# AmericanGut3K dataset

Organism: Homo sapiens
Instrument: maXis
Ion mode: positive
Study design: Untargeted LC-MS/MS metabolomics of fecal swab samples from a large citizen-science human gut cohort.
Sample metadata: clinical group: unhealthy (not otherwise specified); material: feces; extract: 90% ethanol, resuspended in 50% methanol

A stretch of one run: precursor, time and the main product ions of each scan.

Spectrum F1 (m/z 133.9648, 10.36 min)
122.9714 11
123.9637 100

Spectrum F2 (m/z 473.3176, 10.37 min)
294.9323 5
304.9786 6
336.9836 4
382.3385 5
404.9745 5
432.9340 4
471.1599 4
471.3284 100
473.3179 41

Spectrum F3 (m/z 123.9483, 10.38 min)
82.9368 100

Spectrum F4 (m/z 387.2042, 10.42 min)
157.9835 6
176.1550 5
304.9749 3
342.1995 4
345.6662 4
353.1439 2
385.2116 2
385.2545 22
385.2948 15
385.3629 5
387.1985 100

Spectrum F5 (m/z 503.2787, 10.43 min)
80.9456 24
90.9767 72
300.7866 26
319.1315 29
372.2509 24
437.2381 29
457.2807 100
473.2037 28
491.3123 26
500.3576 45
500.9407 32
501.3185 43
501.3613 60
501.4645 28

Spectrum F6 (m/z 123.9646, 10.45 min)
105.9525 4
123.9625 100

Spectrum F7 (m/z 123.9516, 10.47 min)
82.9360 91
122.1217 100

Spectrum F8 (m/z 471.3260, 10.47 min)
87.0417 6
210.9864 4
231.2150 4
240.9657 5
247.0693 4
248.9670 4
332.9956 5
386.9825 4
427.2660 5
427.3052 4
468.5427 7
469.3088 6
469.3903 4
471.3301 100

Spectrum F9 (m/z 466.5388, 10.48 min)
89.0599 10
127.9809 9
128.1458 9
227.2027 9
229.1949 10
239.1474 7
267.0320 7
339.0005 7
348.2236 7
398.9700 10
464.2975 9
464.3592 16
464.5233 6
466.5363 100

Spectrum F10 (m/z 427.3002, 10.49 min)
119.0815 6
135.1165 6
151.0410 6
226.9436 6
312.2802 4
425.2405 4
425.3589 5
427.3041 100

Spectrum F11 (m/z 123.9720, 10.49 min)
107.0562 100
